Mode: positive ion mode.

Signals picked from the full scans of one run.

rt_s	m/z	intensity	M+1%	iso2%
928	524.481	6.1e1	48	-
928	582.547	3.7e1	-	-
928	690.629	3.7e1	-	-
928	553.515	3.1e1	-	-
928	666.643	2.7e1	-	-
928	482.438	2.4e1	-	-
928	647.596	1.8e1	-	-
928	554.375	1.5e1	-	-
928	559.339	1.4e1	-	-
928	507.234	5.9e1	-	-
928	618.555	5.4e1	-	-
928	510.474	4.8e1	-	-
928	574.485	4.6e1	-	-
928	676.631	3.8e1	-	-
928	686.613	2.9e1	-	-
928	286.896	1.8e1	-	-
928	767.410	1.7e1	-	-
928	302.886	1.7e1	-	-
928	640.607	1.7e1	-	-
929	578.524	6.8e1	-	-
929	652.617	3.5e1	-	-
929	156.991	1.6e1	-	-
929	620.557	5.1e1	-	-
929	593.548	3.9e1	-	-
929	534.463	3.8e1	-	-
929	537.485	3.6e1	-	-
929	546.471	3.5e1	-	-
929	427.278	3.4e1	-	-
929	575.496	3.1e1	-	-
929	628.516	2.4e1	-	-
930	636.583	4.5e1	-	-
930	630.548	3.9e1	-	-
930	463.282	3.2e1	-	-
930	146.983	2.9e1	-	-
930	245.870	2.6e1	-	-
930	549.487	2.2e1	-	-
930	229.134	1.4e1	-	-
931	566.522	7.3e1	-	-
931	553.510	3.9e1	-	-
931	597.568	2.8e1	-	-
931	698.614	1.7e1	-	-
931	117.965	1.5e1	-	-
931	165.991	3.6e1	-	-
931	637.605	2.3e1	-	-
931	583.564	2.2e1	-	-
931	765.399	1.8e1	-	-
932	538.494	7.0e1	-	-
932	622.582	5.8e1	-	-
932	672.586	2.9e1	-	-
932	704.648	2.6e1	-	-
932	661.610	2.2e1	-	-
932	137.972	1.7e1	-	-
932	113.019	7.0e1	-	-
932	702.635	3.3e1	-	-
932	682.568	1.8e1	-	-
933	604.534	5.7e1	-	-
933	115.967	4.3e1	-	-
933	553.521	3.5e1	-	-
933	535.460	2.5e1	-	-
933	559.470	1.5e1	-	-
933	550.497	6.7e1	-	-
933	632.567	5.2e1	-	-
933	520.454	3.4e1	-	-
933	494.433	2.4e1	-	-
933	569.542	2.4e1	-	-
933	597.577	2.2e1	-	-
934	532.447	3.3e1	-	-
934	600.517	3.0e1	-	-
934	555.524	3.0e1	-	-
934	589.512	2.9e1	-	-
934	640.522	2.3e1	-	-
934	927.148	2.1e1	-	-
934	158.964	2.0e1	-	-
934	693.637	1.8e1	-	-
934	145.957	4.5e1	-	-
934	623.573	4.1e1	-	-
934	607.557	2.9e1	-	-
934	497.462	1.5e1	-	-
935	522.468	6.2e1	-	-
935	496.276	2.5e1	-	-
935	492.421	2.3e1	-	-
935	715.159	2.0e1	-	-
935	928.175	1.7e1	-	-
935	182.188	1.5e1	-	-
935	615.358	6.2e1	-	-
935	633.365	5.6e1	-	-
935	648.593	5.4e1	-	-
935	664.628	3.7e1	-	-
935	605.547	3.4e1	-	-
935	595.547	3.2e1	-	-
935	114.023	1.7e1	-	-
936	564.506	7.9e1	58	-
936	616.370	4.9e1	-	-
936	628.531	3.3e1	-	-
936	181.120	3.1e1	-	-
936	702.645	2.9e1	-	-
936	689.616	2.1e1	-	-
936	596.563	5.0e1	-	-
936	621.570	4.2e1	-	-
936	593.532	3.7e1	-	-
936	698.602	1.8e1	-	-
937	638.599	5.3e1	-	-
937	534.461	5.0e1	-	-
937	383.244	4.4e1	-	-
937	141.958	4.1e1	-	-
937	579.525	3.1e1	-	-
937	649.599	2.8e1	-	-
937	684.588	2.6e1	-	-
937	486.227	2.2e1	-	-
937	138.981	2.1e1	-	-
937	587.491	1.9e1	-	-
937	963.504	1.5e1	-	-
937	624.587	4.7e1	-	-
937	577.507	3.6e1	-	-
937	686.604	3.5e1	-	-
937	667.640	1.8e1	-	-
937	113.970	1.8e1	-	-
937	124.969	1.5e1	-	-
938	554.527	5.9e1	-	-
938	522.462	4.3e1	-	-
938	663.617	2.7e1	-	-
938	515.321	1.8e1	-	-
938	508.466	3.6e1	-	-
938	666.620	3.2e1	-	-
938	690.622	3.2e1	-	-
938	525.473	3.0e1	-	-
938	670.581	2.9e1	-	-
938	718.655	2.0e1	-	-
939	562.491	7.2e1	-	-
939	622.587	5.6e1	-	-
939	584.570	3.2e1	-	-
939	569.548	3.0e1	-	-
939	649.588	2.9e1	-	-
939	468.425	1.7e1	-	-
939	524.479	6.6e1	-	-
939	606.549	6.1e1	-	-
939	535.466	2.0e1	-	-
939	911.463	1.5e1	-	-
940	564.515	8.4e1	-	-
940	576.511	6.9e1	-	-
940	594.554	6.5e1	-	-
940	511.486	1.9e1	-	-
940	691.634	1.6e1	-	-
940	184.985	8.0e1	-	-
940	636.583	5.7e1	-	-
940	406.308	4.7e1	-	-
940	549.485	4.3e1	-	-
940	429.053	3.2e1	-	-
940	674.621	3.0e1	-	-
940	165.989	2.3e1	-	-
941	338.327	6.3e1	-	-
941	560.483	3.9e1	-	-
941	605.539	3.6e1	-	-
941	145.957	3.0e1	-	-
941	523.461	2.8e1	-	-
941	542.543	2.8e1	-	-
941	603.517	2.7e1	-	-
941	703.654	1.4e1	-	-
942	634.584	5.9e1	-	-
942	646.583	5.3e1	-	-
942	529.348	4.7e1	-	-
942	563.503	4.2e1	-	-
942	614.517	3.6e1	-	-
942	521.448	1.8e1	-	-
942	630.551	5.4e1	-	-
942	510.458	4.3e1	-	-
942	616.540	4.3e1	-	-
942	595.557	4.1e1	-	-
942	645.563	2.6e1	-	-
942	653.640	2.0e1	-	-
943	932.550	6.2e1	-	-
943	676.624	4.4e1	-	-
943	628.525	4.2e1	-	-
943	581.544	3.8e1	-	-
943	617.536	2.9e1	-	-
943	570.566	2.4e1	-	-
943	383.252	1.9e1	-	-
943	138.984	1.9e1	-	-
943	610.585	5.8e1	-	-
943	522.462	5.7e1	-	-
943	602.529	5.2e1	-	-
943	534.470	5.0e1	-	-
943	498.468	3.6e1	-	-
943	674.605	3.5e1	-	-
943	658.580	3.1e1	-	-
943	575.506	2.8e1	-	-
943	165.995	2.3e1	-	-
943	934.555	1.8e1	-	-
944	608.566	7.4e1	-	-
944	620.566	6.9e1	-	-
944	540.510	6.4e1	-	-
944	524.488	5.8e1	-	-
944	596.566	5.2e1	-	-
944	537.478	3.8e1	-	-
944	541.524	2.9e1	-	-
944	532.461	2.9e1	-	-
944	562.499	7.3e1	-	-
944	113.016	4.2e1	-	-
944	520.450	4.2e1	-	-
944	668.558	3.0e1	-	-
